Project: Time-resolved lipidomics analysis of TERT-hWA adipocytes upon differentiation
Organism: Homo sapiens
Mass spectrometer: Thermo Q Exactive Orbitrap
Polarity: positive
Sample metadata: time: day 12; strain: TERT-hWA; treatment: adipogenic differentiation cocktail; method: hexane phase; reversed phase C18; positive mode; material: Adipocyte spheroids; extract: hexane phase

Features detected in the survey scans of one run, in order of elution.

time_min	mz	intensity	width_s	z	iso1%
16.07	857.6627	3.5e5	35	1	49
16.07	838.6939	2.8e5	13	1	36
16.07	843.6481	1.4e5	13	-	-
16.07	887.7542	1.1e5	96	-	-
16.07	892.7098	1.0e5	83	-	-
16.07	845.6520	8.6e4	24	-	-
16.12	883.6786	3.8e5	67	-	-
16.12	876.7686	1.3e5	56	1	72
16.12	780.6715	7.5e4	13	-	-
16.12	773.5422	7.4e4	13	-	-
16.12	832.7399	6.2e4	11	-	-
16.12	946.8431	5.8e4	21	-	-
16.12	762.5890	5.8e4	16	-	-
16.12	818.7252	5.2e4	19	-	-
16.16	794.7235	4.0e5	19	1	52
16.16	780.7076	2.1e5	19	1	68
16.16	812.6768	1.6e5	21	-	-
16.16	437.3627	1.5e5	19	-	-
16.16	1105.8630	1.1e5	19	1	67
16.16	340.9297	6.4e4	390	-	-
16.16	818.7811	6.0e4	53	-	-
16.21	529.4623	4.3e5	19	1	36
16.21	664.5883	1.8e5	19	1	43
16.21	692.6201	9.9e4	13	-	-
16.25	809.6070	1.9e5	32	1	57
16.25	669.5439	1.4e5	19	-	-
16.25	443.3348	8.0e4	336	-	-
16.25	881.7221	6.1e4	51	-	-
16.25	286.2380	5.8e4	53	-	-
16.29	741.6696	1.4e5	24	-	-
16.29	879.7851	1.1e5	69	-	-
16.29	914.7807	1.1e5	137	1	72
16.29	411.3472	6.7e4	19	-	-
16.29	253.2163	5.9e4	37	-	-
16.29	262.1653	5.6e4	43	-	-
16.34	820.7400	2.4e5	16	1	42
16.34	359.2407	1.6e5	333	-	-
16.34	806.7241	1.4e5	11	-	-
16.34	883.7358	1.2e5	40	1	63
16.34	647.5594	1.1e5	16	-	-
16.34	793.7063	9.6e4	29	-	-
16.34	344.1047	8.2e4	471	-	-
16.34	615.4882	5.1e4	21	-	-
16.38	852.7661	1.5e5	45	-	-
16.38	642.6043	1.1e5	13	-	-
16.38	806.6871	9.3e4	11	-	-
16.38	305.2526	5.8e4	56	-	-
16.38	301.1619	5.6e4	48	-	-
16.38	752.7915	4.8e4	29	-	-
16.43	819.6487	3.2e5	48	1	59
16.43	835.6234	1.1e5	40	1	58
16.43	857.7208	1.1e5	21	-	-
16.43	813.7376	7.9e4	13	-	-
16.43	880.7957	7.5e4	21	-	-
16.43	497.4252	5.4e4	24	-	-
16.47	869.6645	2.9e5	13	1	71
16.47	885.6378	1.3e5	13	-	-
16.47	714.6468	1.2e5	29	-	-
16.47	352.2484	5.5e4	37	-	-
16.52	849.7552	1.1e5	35	-	-
16.52	843.6493	1.0e5	16	-	-
16.52	261.1102	7.4e4	177	-	-
16.52	709.8261	6.7e4	48	-	-
16.52	869.7918	6.7e4	29	-	-
16.52	588.5533	6.7e4	40	-	-
16.52	411.1725	6.5e4	172	-	-
16.52	415.2726	6.0e4	29	-	-
16.56	776.6772	3.2e5	40	1	49
16.56	383.3314	1.4e5	24	-	-
16.56	785.5952	8.6e4	11	-	-
16.61	756.6205	1.7e5	37	-	-
16.61	911.7093	1.3e5	70	1	64
16.61	855.7056	9.1e4	29	-	-
16.61	363.9301	7.3e4	172	-	-
16.61	295.2269	6.4e4	67	-	-
16.61	628.5003	5.8e4	35	-	-
16.65	634.8769	2.6e5	554	-	-
16.65	331.2231	6.0e4	72	-	-
16.65	429.3194	5.6e4	37	-	-
16.65	311.2564	5.6e4	19	-	-
16.65	450.3585	5.1e4	24	-	-
16.65	272.2588	4.9e4	19	-	-
16.69	781.6330	1.6e5	27	1	64
16.69	919.7372	1.1e5	86	1	50
16.69	822.6675	9.3e4	11	-	-
16.74	920.3130	1.8e5	13	1	86
16.74	650.6460	1.7e5	13	-	-
16.74	672.6279	1.6e5	13	-	-
16.74	505.8636	1.1e5	436	-	-
16.74	422.3269	6.9e4	45	-	-
16.74	267.1582	5.4e4	40	-	-
16.74	427.8472	5.4e4	24	-	-
16.74	368.8834	4.7e4	21	-	-
16.78	488.8731	4.3e5	744	-	-
16.78	698.6302	3.1e5	24	1	45
16.78	913.7263	2.4e5	29	1	57
16.78	886.6987	2.1e5	21	-	-
16.78	255.0589	1.8e5	115	-	-
16.78	737.5752	1.7e5	13	-	-
16.78	771.5918	8.4e4	27	-	-
16.78	286.9074	7.7e4	707	-	-
16.78	469.3298	7.4e4	43	-	-
16.78	554.4635	6.2e4	21	-	-
16.78	924.7728	5.8e4	13	-	-
16.78	290.2845	5.1e4	96	-	-
16.78	478.1791	4.5e4	11	-	-
16.83	335.1256	4.2e5	183	1	22
16.83	703.5857	1.8e5	19	1	52
16.83	490.8699	1.4e5	441	-	-
16.83	256.8508	6.7e4	43	-	-
16.83	350.9874	6.2e4	32	-	-
16.83	351.3304	5.4e4	32	-	-
16.87	755.6173	3.2e5	37	-	-
16.87	861.6385	2.4e5	13	1	49
16.87	573.8507	8.3e4	177	-	-
16.87	446.8885	6.3e4	24	-	-
16.92	836.6572	3.1e5	11	1	61
16.92	400.8281	6.0e4	21	-	-
16.92	252.9975	5.8e4	40	-	-
16.92	334.3318	5.0e4	21	-	-
16.96	815.6964	3.1e5	24	-	-
16.96	940.6825	2.7e5	13	1	70
16.96	849.7541	1.6e5	13	-	-
16.96	699.5972	1.1e5	19	-	-
16.96	915.7375	7.7e4	21	-	-
16.96	577.5196	7.6e4	11	-	-
17.01	1010.7604	3.6e5	16	1	69
17.01	996.7445	2.1e5	16	1	73
17.01	909.6381	1.1e5	11	-	-
17.01	880.7969	9.1e4	35	1	61
17.01	886.7559	6.0e4	13	-	-
17.05	999.6085	1.3e5	13	-	-
17.05	363.1719	1.0e5	428	-	-
17.05	352.3061	9.0e4	390	-	-
17.05	272.1493	8.3e4	341	-	-
17.05	453.3984	6.6e4	108	-	-
17.05	251.1641	5.8e4	53	-	-
17.10	846.7551	4.4e5	16	1	70
17.10	916.7969	2.7e5	59	1	60
17.10	853.6089	2.1e5	13	1	67
17.10	547.4727	2.1e5	11	-	-
17.10	906.7761	1.8e5	16	-	-
17.10	795.5698	1.5e5	13	-	-
17.10	735.6309	1.3e5	13	-	-
17.10	560.4229	1.1e5	137	-	-
17.10	802.6936	1.0e5	40	-	-
17.10	860.7320	9.6e4	16	-	-
17.10	551.5037	9.3e4	11	-	-
17.10	838.8372	9.0e4	339	-	-
17.14	918.8117	3.6e5	62	1	62
17.14	837.6177	2.6e5	11	-	-
17.14	764.6193	1.9e5	22	1	59
17.14	921.7519	1.5e5	67	-	-
17.14	493.4252	1.5e5	16	-	-
17.14	869.7957	1.4e5	38	-	-
17.14	924.6491	1.1e5	19	1	62
17.14	462.1472	6.5e4	88	-	-
17.14	299.2583	6.2e4	48	-	-
17.14	271.1525	6.2e4	99	-	-
17.14	318.1911	6.1e4	102	-	-
17.19	765.5793	1.5e5	159	-	-
17.19	888.6582	1.4e5	11	-	-
17.19	828.7041	9.4e4	19	-	-
17.19	880.7602	7.2e4	16	-	-
17.19	628.5003	6.9e4	46	-	-
17.19	256.1757	6.6e4	199	-	-
17.19	904.7920	6.2e4	22	-	-
17.23	834.7536	2.9e5	33	1	68
17.23	521.4575	1.6e5	16	-	-
17.23	827.5898	1.1e5	24	1	57
17.23	808.7025	9.8e4	14	-	-
17.23	905.6094	9.7e4	19	-	-
17.23	769.6914	8.4e4	19	-	-
17.23	890.6573	7.5e4	11	-	-
17.23	701.2540	5.0e4	24	-	-
17.28	764.6050	2.9e5	24	1	55
17.28	822.7532	2.6e5	19	1	53
17.28	764.7349	1.9e5	27	1	50
17.28	808.7372	1.6e5	16	-	-
17.28	491.4096	1.2e5	16	-	-
17.28	764.7704	1.1e5	24	-	-
17.28	922.7569	9.9e4	64	-	-
17.28	906.8183	8.5e4	137	-	-
17.28	973.5969	8.1e4	14	-	-
17.28	469.3934	7.1e4	336	-	-
17.28	332.2063	6.1e4	56	-	-
17.32	920.8262	2.6e5	62	1	66
17.32	878.7793	2.0e5	19	1	49
17.32	861.6376	1.9e5	19	1	60
17.32	883.7340	1.1e5	24	-	-
17.32	1159.9086	9.1e4	22	1	64
17.32	571.4615	8.2e4	352	-	-
17.32	313.2353	6.3e4	59	-	-
17.32	499.9051	5.5e4	30	-	-
17.37	256.8506	7.7e4	51	-	-
17.37	577.5191	6.8e4	19	-	-
17.41	982.7296	2.3e5	22	1	75
17.46	908.7500	2.0e5	11	1	70
17.46	370.1289	8.6e4	328	-	-
17.46	265.1799	6.5e4	43	-	-
